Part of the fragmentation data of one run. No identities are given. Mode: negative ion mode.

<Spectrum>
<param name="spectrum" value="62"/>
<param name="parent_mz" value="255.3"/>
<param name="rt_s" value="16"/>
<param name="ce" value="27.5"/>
<mz>236.9 255.0 235.9 211.1 192.1 243.2 200.8 211.9 240.0 227.1 237.9 246.0 245.3 206.9 219.0 154.0 197.0 148.3 141.2</mz>
<relInt>1000 623 375 263 143 135 75 67 62 58 58 49 49 44 43 42 28 22 22</relInt>
</Spectrum>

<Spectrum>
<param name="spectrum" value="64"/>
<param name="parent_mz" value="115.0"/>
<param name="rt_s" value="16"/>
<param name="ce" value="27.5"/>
<mz>115.0 97.1 71.0</mz>
<relInt>1000 20 18</relInt>
</Spectrum>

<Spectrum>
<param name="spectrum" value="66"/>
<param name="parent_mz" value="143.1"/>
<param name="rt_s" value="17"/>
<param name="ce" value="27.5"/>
<mz>142.9 125.0 99.0 114.2 113.0 124.1 111.0 97.0</mz>
<relInt>1000 61 57 21 18 9 7 6</relInt>
</Spectrum>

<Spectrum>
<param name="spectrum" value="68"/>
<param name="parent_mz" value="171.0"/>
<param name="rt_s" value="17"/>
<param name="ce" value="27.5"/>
<mz>171.0 127.1 153.1 125.1 109.0 126.0 152.0 106.0 113.2 99.1 127.9 143.1 103.1 154.8 140.9 124.1 148.8 82.9 72.9 59.0 97.9 101.1</mz>
<relInt>1000 330 82 65 63 61 60 45 37 24 20 15 14 12 12 11 11 10 10 9 9 9</relInt>
</Spectrum>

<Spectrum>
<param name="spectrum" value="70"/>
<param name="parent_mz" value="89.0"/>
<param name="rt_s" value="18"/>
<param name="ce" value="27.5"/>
<mz>89.0 88.1</mz>
<relInt>1000 86</relInt>
</Spectrum>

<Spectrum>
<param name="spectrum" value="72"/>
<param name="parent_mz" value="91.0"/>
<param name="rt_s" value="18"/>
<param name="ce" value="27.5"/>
<mz>91.0 59.0 71.0 88.9</mz>
<relInt>1000 89 72 40</relInt>
</Spectrum>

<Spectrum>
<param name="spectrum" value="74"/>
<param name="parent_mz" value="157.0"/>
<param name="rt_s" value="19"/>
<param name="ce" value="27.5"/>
<mz>156.9 113.0 139.1 114.1 99.1 138.1 111.1 54.9 126.9 115.1 95.1</mz>
<relInt>1000 86 68 14 10 10 8 7 7 6 5</relInt>
</Spectrum>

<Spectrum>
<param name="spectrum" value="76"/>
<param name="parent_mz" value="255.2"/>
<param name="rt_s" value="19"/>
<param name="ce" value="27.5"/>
<mz>236.9 255.0 211.2 236.3 237.9 245.4 247.1 223.2 214.2 143.2 192.1 113.0 195.2 152.0 196.9 246.3</mz>
<relInt>1000 379 221 185 168 122 116 96 64 62 42 37 35 33 27 25</relInt>
</Spectrum>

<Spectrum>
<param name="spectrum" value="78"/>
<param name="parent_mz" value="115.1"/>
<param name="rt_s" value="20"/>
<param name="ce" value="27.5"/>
<mz>115.0 71.0 96.9</mz>
<relInt>1000 23 9</relInt>
</Spectrum>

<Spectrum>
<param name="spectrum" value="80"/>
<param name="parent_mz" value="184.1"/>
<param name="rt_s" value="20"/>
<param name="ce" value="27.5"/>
<mz>139.0 88.8 165.0 155.1 93.2 109.1 97.1 169.9 125.1 57.0 140.9 140.0 113.1 154.0 173.8 166.9 100.9 165.9 73.0 99.0 112.0 153.0</mz>
<relInt>1000 441 424 237 193 163 163 135 132 121 119 117 90 81 73 69 68 67 65 52 41 39</relInt>
</Spectrum>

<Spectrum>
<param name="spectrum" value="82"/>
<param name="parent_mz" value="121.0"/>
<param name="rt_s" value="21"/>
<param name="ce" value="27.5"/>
<mz>120.9 77.0 61.0</mz>
<relInt>1000 43 5</relInt>
</Spectrum>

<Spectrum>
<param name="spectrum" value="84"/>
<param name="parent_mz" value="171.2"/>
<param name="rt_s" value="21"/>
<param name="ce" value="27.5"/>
<mz>171.1 127.1 153.1 126.0 152.2 154.2 112.7 109.0 83.1 125.0 142.9 140.9 79.2 110.9 110.3 128.3 96.9 138.0</mz>
<relInt>1000 328 277 84 49 41 37 34 30 28 18 17 14 12 11 10 10 8</relInt>
</Spectrum>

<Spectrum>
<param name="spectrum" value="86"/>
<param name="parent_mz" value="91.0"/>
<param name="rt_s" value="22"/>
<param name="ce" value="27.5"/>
<mz>91.0 70.8 59.0 89.0</mz>
<relInt>1000 93 57 20</relInt>
</Spectrum>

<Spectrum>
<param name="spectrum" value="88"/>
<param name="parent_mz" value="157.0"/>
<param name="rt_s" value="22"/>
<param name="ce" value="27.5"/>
<mz>157.1 113.0 139.1 138.4 127.8 112.1 117.0 129.9 111.1 100.8 128.9 72.8 70.9 98.1 83.0 127.0 97.1</mz>
<relInt>1000 103 39 38 20 18 18 14 13 13 12 10 7 6 5 5 5</relInt>
</Spectrum>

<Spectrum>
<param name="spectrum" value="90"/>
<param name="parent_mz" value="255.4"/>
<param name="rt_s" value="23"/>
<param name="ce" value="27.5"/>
<mz>237.0 255.2 236.2 238.0 211.0 161.1 171.1 210.1 246.8 225.0 245.8 138.1 143.0 219.9 213.3 212.3 192.2</mz>
<relInt>1000 480 330 329 193 105 80 60 52 45 45 42 34 31 28 25 22</relInt>
</Spectrum>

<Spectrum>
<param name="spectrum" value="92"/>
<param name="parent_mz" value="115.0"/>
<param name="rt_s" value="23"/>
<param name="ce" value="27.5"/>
<mz>114.9 96.9 70.9 87.0</mz>
<relInt>1000 13 11 9</relInt>
</Spectrum>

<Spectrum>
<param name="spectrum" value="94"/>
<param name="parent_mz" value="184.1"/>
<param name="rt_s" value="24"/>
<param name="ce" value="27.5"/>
<mz>139.0 165.0 89.0 141.0 167.2 155.1 93.0 153.2 123.3 109.0 140.0 109.9 125.0 118.9 97.0 113.0 57.0 100.8 111.2 69.1 154.2 73.1</mz>
<relInt>1000 691 506 221 152 151 140 124 123 115 104 98 97 93 81 68 58 58 56 54 47 46</relInt>
</Spectrum>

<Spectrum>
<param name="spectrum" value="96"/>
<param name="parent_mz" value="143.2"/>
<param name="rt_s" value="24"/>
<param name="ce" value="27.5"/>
<mz>143.1 99.0 125.0 97.1 115.1 102.1 111.0</mz>
<relInt>1000 43 27 20 9 7 7</relInt>
</Spectrum>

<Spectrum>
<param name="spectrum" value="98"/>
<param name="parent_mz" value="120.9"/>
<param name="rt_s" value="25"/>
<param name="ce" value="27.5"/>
<mz>121.0 76.9 92.9 101.1</mz>
<relInt>1000 47 12 8</relInt>
</Spectrum>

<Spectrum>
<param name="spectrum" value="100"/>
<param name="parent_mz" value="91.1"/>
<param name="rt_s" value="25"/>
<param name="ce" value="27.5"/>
<mz>90.9 70.9 58.9 89.0</mz>
<relInt>1000 67 60 28</relInt>
</Spectrum>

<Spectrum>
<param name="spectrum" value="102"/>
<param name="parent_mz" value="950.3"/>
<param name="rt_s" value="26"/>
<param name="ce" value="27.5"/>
<mz>923.7 932.6 927.3 913.4 930.9 917.4 833.8 861.9 865.0</mz>
<relInt>1000 445 380 249 235 203 115 59 47</relInt>
</Spectrum>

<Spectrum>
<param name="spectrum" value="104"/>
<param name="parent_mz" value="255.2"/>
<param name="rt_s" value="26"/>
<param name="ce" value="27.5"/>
<mz>236.9 255.1 237.8 236.0 246.9 101.2 183.3 192.8 245.6 241.0 141.3 227.0 210.2 198.1 112.9 165.0 174.0 209.0 85.9</mz>
<relInt>1000 572 130 117 111 95 76 66 49 36 36 32 30 29 28 23 23 21 20</relInt>
</Spectrum>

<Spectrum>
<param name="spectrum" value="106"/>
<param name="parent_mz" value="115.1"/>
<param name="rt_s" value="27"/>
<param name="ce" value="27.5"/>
<mz>115.1 70.9 59.0</mz>
<relInt>1000 27 6</relInt>
</Spectrum>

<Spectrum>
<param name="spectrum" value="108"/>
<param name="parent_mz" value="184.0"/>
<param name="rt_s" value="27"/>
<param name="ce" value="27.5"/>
<mz>164.9 139.0 89.1 109.0 166.2 101.1 96.9 125.0 140.2 111.9 121.1 167.9 83.0 155.1 137.1 68.9 57.0 113.1 141.1 93.0 184.0 123.2</mz>
<relInt>1000 941 441 394 268 208 160 144 129 129 126 124 118 115 113 112 108 86 83 82 79 71</relInt>
</Spectrum>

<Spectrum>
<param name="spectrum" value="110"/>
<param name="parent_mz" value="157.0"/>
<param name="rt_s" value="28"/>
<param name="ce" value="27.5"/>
<mz>157.1 139.0 113.1 114.8 129.0 112.1 126.1 130.1 111.0 127.9 92.0</mz>
<relInt>1000 72 50 11 10 10 9 9 9 8 7</relInt>
</Spectrum>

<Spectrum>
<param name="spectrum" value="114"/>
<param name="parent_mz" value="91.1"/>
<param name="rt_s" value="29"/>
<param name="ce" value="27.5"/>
<mz>91.0 71.1 59.0 89.0</mz>
<relInt>1000 81 47 40</relInt>
</Spectrum>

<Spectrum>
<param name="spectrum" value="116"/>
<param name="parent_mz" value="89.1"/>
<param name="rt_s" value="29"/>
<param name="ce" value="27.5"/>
<mz>88.9 71.0</mz>
<relInt>1000 6</relInt>
</Spectrum>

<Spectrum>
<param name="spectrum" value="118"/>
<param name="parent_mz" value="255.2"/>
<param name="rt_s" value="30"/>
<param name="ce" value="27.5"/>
<mz>237.0 236.2 255.1 242.7 210.3 211.2 213.2 247.3 241.0 237.9 211.9 184.1</mz>
<relInt>1000 292 229 131 79 67 65 39 38 26 22 21</relInt>
</Spectrum>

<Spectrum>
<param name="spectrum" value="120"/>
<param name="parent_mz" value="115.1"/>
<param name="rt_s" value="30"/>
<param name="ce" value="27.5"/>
<mz>115.0 71.0 59.0 96.0 97.1</mz>
<relInt>1000 12 12 11 10</relInt>
</Spectrum>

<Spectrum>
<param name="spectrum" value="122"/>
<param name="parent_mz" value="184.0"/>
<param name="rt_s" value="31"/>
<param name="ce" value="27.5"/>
<mz>139.1 165.0 89.0 109.1 125.0 141.1 100.9 165.8 167.1 155.2 133.1 140.1 68.9 153.1 57.0 93.2 147.2 121.2 113.1 136.9 97.1 157.0</mz>
<relInt>1000 753 496 425 280 279 206 118 112 110 104 90 72 71 67 65 65 61 60 54 54 42</relInt>
</Spectrum>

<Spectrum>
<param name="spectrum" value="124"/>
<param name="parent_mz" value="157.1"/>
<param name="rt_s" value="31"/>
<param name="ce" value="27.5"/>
<mz>157.0 138.8 113.0 129.3 126.9 114.1 128.1 117.0 109.1 97.0</mz>
<relInt>1000 76 72 20 17 15 14 8 7 5</relInt>
</Spectrum>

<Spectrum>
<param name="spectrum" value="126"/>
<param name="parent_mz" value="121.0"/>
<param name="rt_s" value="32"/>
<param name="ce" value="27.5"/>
<mz>120.9 77.1 92.9</mz>
<relInt>1000 32 10</relInt>
</Spectrum>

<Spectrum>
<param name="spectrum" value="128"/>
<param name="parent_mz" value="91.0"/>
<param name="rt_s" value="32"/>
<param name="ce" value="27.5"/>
<mz>90.9 71.0 59.1 89.1</mz>
<relInt>1000 73 62 34</relInt>
</Spectrum>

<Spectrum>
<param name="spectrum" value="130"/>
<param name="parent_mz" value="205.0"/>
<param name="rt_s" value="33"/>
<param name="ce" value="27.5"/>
<mz>125.0 187.0 161.0 205.1</mz>
<relInt>1000 840 99 21</relInt>
</Spectrum>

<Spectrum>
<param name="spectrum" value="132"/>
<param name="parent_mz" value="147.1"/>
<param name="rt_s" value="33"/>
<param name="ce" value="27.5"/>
<mz>128.9 147.0</mz>
<relInt>1000 57</relInt>
</Spectrum>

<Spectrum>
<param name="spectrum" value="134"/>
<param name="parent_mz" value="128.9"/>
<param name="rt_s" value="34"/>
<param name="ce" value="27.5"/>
<mz>129.0 101.0 84.9</mz>
<relInt>1000 285 248</relInt>
</Spectrum>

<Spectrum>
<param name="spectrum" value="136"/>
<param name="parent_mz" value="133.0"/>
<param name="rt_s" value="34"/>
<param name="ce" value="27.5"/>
<mz>132.9 115.0 87.0</mz>
<relInt>1000 526 17</relInt>
</Spectrum>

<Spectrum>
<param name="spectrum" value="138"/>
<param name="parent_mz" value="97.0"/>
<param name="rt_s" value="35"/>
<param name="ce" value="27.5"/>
<mz>97.0 79.0</mz>
<relInt>1000 10</relInt>
</Spectrum>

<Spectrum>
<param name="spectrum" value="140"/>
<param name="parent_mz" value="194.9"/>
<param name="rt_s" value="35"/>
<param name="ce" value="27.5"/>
<mz>177.0 96.8</mz>
<relInt>1000 37</relInt>
</Spectrum>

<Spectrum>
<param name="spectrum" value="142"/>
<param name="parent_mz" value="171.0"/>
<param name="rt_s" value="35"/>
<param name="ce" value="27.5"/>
<mz>79.0 170.9 153.0</mz>
<relInt>1000 39 31</relInt>
</Spectrum>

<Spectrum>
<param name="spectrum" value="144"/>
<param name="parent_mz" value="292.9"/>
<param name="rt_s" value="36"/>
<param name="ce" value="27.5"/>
<mz>195.0</mz>
<relInt>1000</relInt>
</Spectrum>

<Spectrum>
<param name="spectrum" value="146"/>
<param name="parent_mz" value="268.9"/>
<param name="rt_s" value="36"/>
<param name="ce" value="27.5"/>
<mz>171.0 251.0</mz>
<relInt>1000 25</relInt>
</Spectrum>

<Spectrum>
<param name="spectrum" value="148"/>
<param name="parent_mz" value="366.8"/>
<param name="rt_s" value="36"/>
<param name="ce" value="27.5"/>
<mz>268.9</mz>
<relInt>1000</relInt>
</Spectrum>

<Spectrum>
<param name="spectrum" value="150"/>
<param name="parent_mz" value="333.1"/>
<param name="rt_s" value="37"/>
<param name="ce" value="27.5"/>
<mz>152.9 241.0 242.0 154.0 171.0</mz>
<relInt>1000 600 34 30 24</relInt>
</Spectrum>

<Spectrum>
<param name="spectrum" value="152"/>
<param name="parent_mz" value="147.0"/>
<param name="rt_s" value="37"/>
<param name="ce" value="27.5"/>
<mz>128.0 128.9 146.9 102.0</mz>
<relInt>1000 79 52 37</relInt>
</Spectrum>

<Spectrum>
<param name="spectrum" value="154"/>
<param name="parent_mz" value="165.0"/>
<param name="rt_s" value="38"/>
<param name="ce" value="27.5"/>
<mz>147.0 129.0 165.0 74.9 85.0 99.0</mz>
<relInt>1000 354 98 64 27 20</relInt>
</Spectrum>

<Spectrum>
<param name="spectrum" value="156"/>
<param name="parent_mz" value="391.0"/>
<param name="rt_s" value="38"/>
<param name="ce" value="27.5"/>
<mz>195.0 333.0</mz>
<relInt>1000 135</relInt>
</Spectrum>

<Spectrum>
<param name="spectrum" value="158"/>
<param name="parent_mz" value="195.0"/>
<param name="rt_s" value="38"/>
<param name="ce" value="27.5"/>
<mz>128.9 177.0 159.0 99.1 75.0</mz>
<relInt>1000 348 155 44 22</relInt>
</Spectrum>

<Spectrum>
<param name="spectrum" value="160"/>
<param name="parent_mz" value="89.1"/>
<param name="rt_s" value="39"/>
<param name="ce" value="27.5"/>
<mz>89.0 88.1</mz>
<relInt>1000 71</relInt>
</Spectrum>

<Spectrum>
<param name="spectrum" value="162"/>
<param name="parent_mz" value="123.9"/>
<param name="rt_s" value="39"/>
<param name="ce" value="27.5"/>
<mz>123.9</mz>
<relInt>1000</relInt>
</Spectrum>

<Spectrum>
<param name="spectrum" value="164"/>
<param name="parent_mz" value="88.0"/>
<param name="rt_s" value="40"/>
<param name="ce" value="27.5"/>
<mz>87.9</mz>
<relInt>1000</relInt>
</Spectrum>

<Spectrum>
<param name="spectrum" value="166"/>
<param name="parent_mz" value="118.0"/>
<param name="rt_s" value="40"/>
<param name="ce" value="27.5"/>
<mz>117.9 74.0</mz>
<relInt>1000 65</relInt>
</Spectrum>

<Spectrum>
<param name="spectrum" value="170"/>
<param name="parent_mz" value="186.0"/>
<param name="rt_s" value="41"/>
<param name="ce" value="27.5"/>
<mz>167.0 165.9 147.1 148.1 124.1 146.0 168.1 92.0 93.0 90.9 118.0 148.9 141.1 115.9 165.1 122.0 110.9 123.0 135.0 136.0 155.1 154.0</mz>
<relInt>1000 575 507 349 276 246 234 230 198 161 159 158 152 150 129 125 123 122 120 73 72 71</relInt>
</Spectrum>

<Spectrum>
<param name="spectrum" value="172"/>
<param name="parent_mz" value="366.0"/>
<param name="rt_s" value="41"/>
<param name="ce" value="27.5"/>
<mz>179.1 186.0 184.9 276.1 160.9 180.0 142.9 320.9 303.9 246.2 348.0 306.0 216.1 270.8 281.1 113.0 118.9 271.9 130.9 347.1 305.3 181.0</mz>
<relInt>1000 256 192 141 54 54 48 40 34 33 33 31 30 29 29 29 26 23 23 22 21 20</relInt>
</Spectrum>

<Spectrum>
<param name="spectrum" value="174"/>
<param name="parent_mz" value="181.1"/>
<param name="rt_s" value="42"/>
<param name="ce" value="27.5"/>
<mz>163.0 101.0 118.9 89.0 161.9 130.9 142.9 112.9 144.0 114.9 148.9 160.9 71.0 73.0 59.0 87.0 85.0 97.0 145.1 102.9 100.3 124.9</mz>
<relInt>1000 553 531 412 321 225 225 200 142 136 133 117 96 69 69 50 46 45 42 40 34 33</relInt>
</Spectrum>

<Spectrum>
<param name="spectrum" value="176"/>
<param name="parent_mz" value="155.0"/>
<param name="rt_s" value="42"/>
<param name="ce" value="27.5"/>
<mz>155.1 109.0 136.9</mz>
<relInt>1000 302 80</relInt>
</Spectrum>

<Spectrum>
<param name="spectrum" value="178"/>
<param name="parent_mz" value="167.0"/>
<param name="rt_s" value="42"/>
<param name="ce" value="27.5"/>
<mz>167.1 123.9</mz>
<relInt>1000 140</relInt>
</Spectrum>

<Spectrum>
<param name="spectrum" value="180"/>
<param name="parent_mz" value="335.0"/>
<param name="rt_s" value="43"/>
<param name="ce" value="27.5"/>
<mz>167.1</mz>
<relInt>1000</relInt>
</Spectrum>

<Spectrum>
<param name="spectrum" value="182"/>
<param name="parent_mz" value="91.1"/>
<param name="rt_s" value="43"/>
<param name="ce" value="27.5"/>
<mz>91.1 89.0 71.1 59.1</mz>
<relInt>1000 40 27 20</relInt>
</Spectrum>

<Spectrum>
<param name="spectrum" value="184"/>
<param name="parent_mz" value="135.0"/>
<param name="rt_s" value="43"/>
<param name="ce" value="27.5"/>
<mz>90.9 135.0</mz>
<relInt>1000 88</relInt>
</Spectrum>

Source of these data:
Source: Rattus norvegicus
Mass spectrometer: Thermo Q Exactive Orbitrap
Method: negative mode, reversed phase C18-PFP
Material: brain tissue
Sample: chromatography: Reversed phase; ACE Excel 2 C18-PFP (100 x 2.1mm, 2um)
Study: Cocaine administration and withdrawal
